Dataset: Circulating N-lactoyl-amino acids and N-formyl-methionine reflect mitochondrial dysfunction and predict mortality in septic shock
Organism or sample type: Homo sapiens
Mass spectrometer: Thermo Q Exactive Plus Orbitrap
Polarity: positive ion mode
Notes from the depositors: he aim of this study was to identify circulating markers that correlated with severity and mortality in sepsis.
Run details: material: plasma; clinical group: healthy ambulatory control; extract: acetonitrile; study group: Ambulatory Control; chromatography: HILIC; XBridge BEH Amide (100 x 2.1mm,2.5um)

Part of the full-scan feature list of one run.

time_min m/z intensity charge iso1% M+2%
2.26 187.126 4.4e4 - - -
2.26 104.108 3.5e4 - - -
2.28 496.378 8.5e5 1 30 -
2.28 116.071 7.6e5 - - -
2.28 328.248 7.4e5 - - -
2.28 580.409 6.4e5 1 25 -
2.28 125.000 3.2e5 - - -
2.28 124.083 2.3e5 - - -
2.28 528.309 2.0e5 - - -
2.28 521.302 1.3e5 - - -
2.28 496.270 1.3e5 - - -
2.28 521.383 1.2e5 - - -
2.28 327.216 1.0e5 - - -
2.28 231.159 9.3e4 - - -
2.28 345.227 7.7e4 - - -
2.28 124.334 7.4e4 - - -
2.28 214.152 4.2e4 - - -
2.28 110.295 3.6e4 - - -
2.30 80.049 4.3e5 - - -
2.30 72.081 2.0e5 - - -
2.30 104.104 1.4e5 - - -
2.30 496.410 1.2e5 - - -
2.30 81.045 1.2e5 - - -
2.30 977.655 1.0e5 - - -
2.30 154.063 6.5e4 - - -
2.30 71.073 4.9e4 - - -
2.30 123.092 4.8e4 - - -
2.30 520.209 3.9e4 - - -
2.32 118.086 5.6e5 - - -
2.32 170.100 8.2e4 - - -
2.34 496.310 1.0e6 1 21 -
2.34 526.292 9.0e5 1 35 -
2.34 508.340 6.0e5 - - -
2.34 160.097 5.6e5 - - -
2.34 136.039 3.9e5 - - -
2.34 496.389 3.8e5 - - -
2.34 520.308 3.7e5 - - -
2.34 154.050 2.0e5 - - -
2.34 989.656 2.0e5 1 59 -
2.34 520.392 1.9e5 - - -
2.34 127.087 1.2e5 - - -
2.34 452.277 1.2e5 - - -
2.34 973.625 1.0e5 1 53 -
2.34 490.364 9.8e4 - - -
2.34 502.428 9.5e4 - - -
2.34 387.064 8.6e4 - - -
2.34 997.623 8.6e4 - - -
2.34 291.195 7.7e4 - - -
2.34 329.005 6.8e4 - - -
2.34 541.369 6.8e4 - - -
2.34 71.072 6.7e4 - - -
2.34 110.184 6.7e4 - - -
2.34 530.321 6.6e4 - - -
2.34 218.150 6.3e4 - - -
2.34 471.316 5.0e4 - - -
2.34 127.030 4.9e4 - - -
2.34 309.206 4.7e4 - - -
2.34 213.123 4.1e4 - - -
2.34 144.102 4.0e4 - - -
2.34 446.289 3.9e4 - - -
2.36 496.291 3.7e5 - - -
2.36 183.113 3.3e5 - - -
2.36 963.640 1.6e5 1 68 -
2.36 362.253 1.0e5 - - -
2.36 259.176 1.0e5 - - -
2.36 241.093 7.0e4 - - -
2.36 978.657 5.8e4 - - -
2.36 251.127 5.4e4 - - -
2.36 403.280 4.6e4 - - -
2.38 558.295 3.9e5 1 30 -
2.38 479.335 7.3e4 - - -
2.38 538.350 5.2e4 - - -
2.38 615.245 5.0e4 - - -
2.38 130.065 4.5e4 - - -
2.38 159.970 4.4e4 - - -
2.38 381.204 3.0e4 - - -
2.40 482.360 9.2e5 1 29 -
2.40 175.048 1.7e5 - - -
2.40 552.378 1.2e5 1 35 -
2.40 177.066 1.1e5 - - -
2.40 765.987 8.0e4 - - -
2.40 526.360 7.6e4 - - -
2.40 540.305 6.6e4 - - -
2.40 778.488 6.3e4 2 106 -
2.40 162.055 5.3e4 - - -
2.40 148.039 5.2e4 - - -
2.40 493.364 5.0e4 - - -
2.40 197.001 4.0e4 - - -
2.40 151.061 3.6e4 - - -
2.40 213.160 3.4e4 - - -
2.40 88.022 2.8e4 - - -
2.40 132.102 2.8e4 - - -
2.42 160.097 9.3e5 1 6 -
2.42 454.292 8.7e5 1 23 -
2.42 448.306 7.5e5 1 24 -
2.42 118.086 6.7e5 - - -
2.42 516.306 3.4e5 1 24 -
2.42 504.308 3.0e5 1 45 -
2.42 386.290 1.9e5 - - -
2.42 412.285 1.9e5 - - -
2.42 329.251 1.5e5 - - -
2.42 129.066 1.4e5 - - -
2.42 142.086 1.4e5 - - -
2.42 390.284 1.1e5 - - -
2.42 338.232 1.1e5 - - -
2.42 317.149 1.1e5 - - -
2.42 532.280 1.1e5 - - -
2.42 274.183 8.9e4 - - -
2.42 279.170 7.3e4 - - -
2.42 440.277 6.1e4 - - -
2.42 874.784 5.8e4 - - -
2.42 98.060 5.5e4 - - -
2.42 576.280 5.5e4 - - -
2.42 147.076 4.7e4 - - -
2.42 276.217 4.6e4 - - -
2.42 284.116 4.2e4 - - -
2.42 305.186 3.4e4 - - -
2.42 103.095 3.1e4 - - -
2.42 430.295 3.0e4 - - -
2.44 114.091 5.0e5 - - -
2.44 416.316 4.5e5 1 36 -
2.44 80.050 4.3e5 1 7 -
2.44 540.365 1.6e5 - - -
2.44 134.081 1.4e5 - - -
2.44 104.992 1.3e5 - - -
2.44 524.275 1.1e5 - - -
2.44 253.141 1.0e5 - - -
2.44 384.274 8.1e4 - - -
2.44 106.086 7.3e4 - - -
2.44 235.173 6.2e4 - - -
2.44 414.321 5.9e4 - - -
2.44 319.129 5.2e4 - - -
2.44 138.074 4.1e4 - - -
2.44 157.097 4.1e4 - - -
2.44 217.107 3.4e4 - - -
2.44 117.102 3.3e4 - - -
2.44 195.138 2.7e4 - - -
2.46 490.290 4.3e5 1 26 -
2.46 500.275 3.1e5 1 26 -
2.46 129.102 1.2e5 - - -
2.46 130.086 1.0e5 - - -
2.46 148.097 8.6e4 - - -
2.46 388.306 8.2e4 1 28 -
2.46 145.097 7.6e4 - - -
2.46 109.032 5.4e4 - - -
2.46 260.059 5.2e4 - - -
2.46 168.066 2.7e4 - - -
2.48 302.233 2.9e5 1 17 -
2.48 506.264 1.5e5 1 23 -
2.48 476.276 1.2e5 - - -
2.48 182.079 8.8e4 - - -
2.48 167.056 4.1e4 - - -
2.48 101.107 3.0e4 - - -
2.50 74.096 5.2e5 - - -
2.50 516.249 5.4e4 - - -
2.54 96.044 9.0e5 1 5 -
2.54 172.040 2.5e5 - - -
2.54 167.079 1.1e5 - - -
2.54 522.257 4.7e4 - - -
2.56 312.217 2.4e5 - - -
2.56 367.209 9.5e4 - - -
2.56 218.007 5.8e4 - - -
2.56 283.140 4.0e4 - - -
2.56 375.098 3.9e4 - - -
2.56 486.261 2.7e4 - - -
2.59 102.066 3.1e5 - - -
2.59 265.116 6.1e4 - - -
2.59 85.028 5.3e4 - - -
2.59 231.084 2.9e4 - - -
2.59 402.098 2.9e4 - - -
2.59 220.003 2.8e4 - - -
2.61 470.288 1.4e5 1 31 -
2.61 488.277 8.0e4 - - -
2.61 140.068 7.4e4 - - -
2.61 111.020 7.3e4 - - -
2.61 291.251 5.5e4 - - -
2.61 550.290 5.1e4 - - -
2.61 191.017 4.1e4 - - -
2.61 156.042 3.3e4 - - -
2.61 112.018 3.2e4 - - -
2.61 562.348 3.1e4 - - -
2.63 172.040 8.5e5 1 5 4
2.63 150.058 3.0e5 1 7 -
2.63 113.071 5.4e4 - - -
2.63 188.014 5.1e4 - - -
2.63 237.038 4.5e4 - - -
2.63 131.049 2.9e4 - - -
2.63 78.956 2.7e4 - - -
2.65 86.060 3.1e5 1 5 -
2.65 221.065 1.1e5 - - -
2.67 199.083 1.8e5 1 8 -
2.67 171.088 4.2e4 - - -
2.69 167.093 1.9e5 - - -
2.69 208.112 4.8e4 - - -
2.69 267.078 4.6e4 - - -
2.69 221.158 3.0e4 - - -
2.71 358.259 1.3e5 1 23 -
2.71 402.300 7.6e4 1 33 -
2.71 492.270 2.7e4 - - -
2.73 510.259 3.2e4 - - -
2.76 144.928 9.5e4 - - -
2.76 142.061 6.1e4 - - -
2.78 128.954 2.4e5 - - -
2.78 128.082 2.0e5 - - -
2.78 102.055 2.0e5 - - -
2.78 300.217 1.2e5 1 17 -
2.78 199.108 1.2e5 1 9 -
2.78 494.285 1.1e5 - - -
2.78 123.941 4.5e4 - - -
2.78 245.096 3.4e4 - - -
2.78 140.143 3.2e4 - - -
2.78 152.949 3.1e4 - - -
2.78 168.096 2.7e4 - - -
2.80 310.201 9.8e5 1 19 2
2.80 512.335 8.9e5 1 29 -
2.80 235.119 4.8e4 - - -
2.80 248.168 4.1e4 - - -
2.80 234.085 3.1e4 - - -
2.80 127.050 2.9e4 - - -
2.82 85.028 7.8e4 - - -
2.82 146.081 6.4e4 - - -
2.82 167.074 5.6e4 - - -
2.82 154.098 4.1e4 - - -
2.82 186.112 3.5e4 - - -
2.82 189.056 3.3e4 - - -
2.82 140.082 3.1e4 - - -
2.82 212.103 3.0e4 - - -
2.84 132.987 1.6e5 - - -
2.86 135.997 2.0e5 - - -
2.86 137.046 7.1e4 - - -
2.88 224.029 6.0e5 1 10 -
2.88 432.311 5.2e5 - - -
2.88 293.242 2.2e5 - - -
2.88 202.086 1.9e5 - - -
2.88 240.003 1.3e5 - - -
2.88 291.219 1.2e5 1 14 -
2.88 291.223 1.2e5 - - -
2.88 313.218 1.1e5 - - -
2.88 309.007 8.5e4 - - -
2.88 360.274 8.0e4 1 23 -
2.88 139.988 7.5e4 - - -
2.88 290.230 6.9e4 - - -
2.88 403.088 6.5e4 - - -
2.88 162.058 4.9e4 - - -
2.88 285.071 3.7e4 - - -
2.88 324.981 3.5e4 - - -
2.88 291.214 3.4e4 - - -
2.88 174.055 3.2e4 - - -
2.88 127.039 2.9e4 - - -
2.90 315.134 1.4e5 - - -
2.90 467.348 7.7e4 - - -
2.90 425.069 7.6e4 - - -
2.90 181.069 7.2e4 - - -
2.90 317.056 6.3e4 - - -
2.90 247.108 5.2e4 - - -
2.90 115.050 3.6e4 - - -
2.90 149.071 3.2e4 - - -
2.90 498.319 2.9e4 - - -
2.92 245.186 1.3e5 1 14 -
2.92 495.379 3.7e4 - - -
2.92 321.121 2.9e4 - - -
2.95 450.321 8.8e5 1 29 5
2.95 472.303 4.8e5 1 27 5
2.95 137.071 4.7e5 - - -
2.95 479.229 4.3e5 1 27 -
2.95 414.300 3.1e5 1 28 -
2.95 534.316 2.5e5 1 29 -
2.95 433.314 1.5e5 1 19 -
2.95 100.112 1.3e5 - - -
2.95 477.213 8.0e4 1 28 -
2.95 143.082 6.2e4 - - -
2.95 203.089 6.1e4 - - -
2.95 514.341 5.0e4 - - -
2.95 430.162 4.7e4 - - -
2.95 606.240 4.4e4 - - -
2.95 484.289 3.9e4 - - -
2.95 184.097 3.5e4 - - -
2.95 495.289 3.4e4 - - -
2.95 202.047 3.3e4 - - -
2.95 259.165 2.9e4 - - -
2.97 321.060 1.2e5 1 14 -
2.97 166.072 1.1e5 - - -
2.97 215.070 9.3e4 - - -
2.97 218.093 4.7e4 - - -
2.97 100.039 2.7e4 - - -
2.99 308.085 3.5e5 1 13 -
2.99 305.086 3.2e5 1 12 -
2.99 154.061 2.3e5 1 7 -
2.99 324.059 2.0e5 1 14 8
2.99 283.103 1.4e5 1 15 -
2.99 185.092 1.2e5 - - -
2.99 293.147 5.8e4 - - -
2.99 182.081 3.9e4 - - -
2.99 289.071 3.7e4 - - -
2.99 312.126 3.5e4 - - -
2.99 173.078 3.4e4 - - -
2.99 135.092 3.2e4 - - -
2.99 334.138 3.0e4 - - -
2.99 489.281 2.9e4 - - -
2.99 261.057 2.8e4 - - -
3.01 151.062 3.3e5 1 7 -
3.01 583.757 3.3e5 1 10 -
3.01 286.104 1.9e5 1 11 -
3.01 341.157 1.4e5 1 14 -
3.01 136.062 9.9e4 - - -
3.01 386.124 6.3e4 - - -
3.01 288.088 5.7e4 - - -
3.01 122.071 2.8e4 - - -
3.05 107.967 1.6e5 - - -
3.05 359.124 1.4e5 - - -
3.05 605.237 1.3e5 - - -
3.05 145.076 9.9e4 - - -
3.05 108.056 5.1e4 - - -
3.05 190.972 4.0e4 - - -
3.05 144.987 2.8e4 - - -
3.07 199.001 4.7e5 1 7 39
3.07 174.998 2.5e5 - - -
3.07 144.982 2.1e5 - - -
3.07 308.184 6.7e4 - - -
3.07 500.179 5.9e4 1 24 -
3.07 279.132 4.7e4 - - -
3.07 110.071 4.3e4 - - -
3.07 197.001 3.2e4 - - -
3.07 264.022 3.0e4 - - -
3.07 330.098 2.9e4 - - -
3.10 174.103 4.2e5 1 9 -
3.10 104.992 2.1e5 - - -
3.10 160.025 9.2e4 - - -
3.10 235.108 8.1e4 - - -
3.10 438.038 4.4e4 - - -
3.12 295.066 7.3e5 - - -
3.12 181.010 1.9e5 - - -
3.12 200.054 1.5e5 - - -
3.12 281.988 9.7e4 - - -
3.12 641.213 6.9e4 - - -
3.12 286.188 4.4e4 - - -
3.12 99.067 3.2e4 - - -
3.12 251.083 3.2e4 - - -
3.12 126.066 3.1e4 - - -
3.12 159.970 2.9e4 - - -
3.12 283.985 2.8e4 - - -
3.14 180.065 8.8e5 - - -
3.14 105.034 7.7e5 - - -
3.14 182.104 5.1e5 1 8 -
3.14 80.948 5.1e5 - - -
3.14 325.017 4.2e5 - - -
3.14 125.071 2.1e5 - - -
3.14 75.055 1.9e5 - - -
3.14 581.239 1.9e5 - - -
3.14 481.067 1.9e5 - - -
3.14 118.065 1.9e5 - - -
3.14 582.245 1.4e5 - - -
3.14 664.289 1.3e5 - - -
3.14 641.308 1.2e5 1 40 -
3.14 267.009 1.1e5 - - -
3.14 226.068 8.8e4 - - -
3.14 257.149 8.4e4 - - -
3.14 188.071 6.7e4 - - -
3.14 243.134 5.9e4 - - -
3.14 220.108 5.5e4 - - -
3.14 152.071 4.9e4 - - -
3.14 188.176 4.0e4 - - -
3.14 536.250 3.7e4 - - -
3.14 117.066 2.8e4 - - -
3.16 122.081 5.4e5 - - -
3.16 247.144 4.6e5 1 11 -
3.16 273.084 2.3e5 - - -
3.16 195.099 1.5e5 - - -
3.16 382.976 1.3e5 - - -
3.16 327.015 1.2e5 - - -
3.16 340.991 1.1e5 - - -
3.16 289.041 9.8e4 - - -
3.16 186.076 9.4e4 - - -
3.16 404.958 8.4e4 - - -
3.16 271.165 8.2e4 - - -
3.16 101.071 7.4e4 - - -
3.16 97.040 7.2e4 - - -
3.16 110.035 6.7e4 - - -
3.16 98.919 6.3e4 - - -
3.16 178.072 4.5e4 - - -
3.16 71.060 3.3e4 - - -
3.18 267.059 4.1e5 - - -
3.18 257.113 2.9e5 - - -
3.18 82.945 2.1e5 - - -
3.18 96.922 1.9e5 - - -
3.18 251.102 1.6e5 - - -
3.18 223.097 1.1e5 - - -
3.18 479.201 7.1e4 - - -
3.18 406.955 5.2e4 - - -
3.20 370.172 3.1e5 - - -
3.20 193.163 2.8e5 - - -
3.20 274.201 2.1e5 - - -
3.20 256.300 1.6e5 - - -
3.20 484.304 1.5e5 - - -
3.20 96.008 1.1e5 - - -
3.20 450.201 1.1e5 - - -
3.22 152.022 3.3e5 - - -
3.22 102.128 1.4e5 - - -
3.23 112.050 3.1e5 - - -
3.23 99.043 2.5e5 - - -
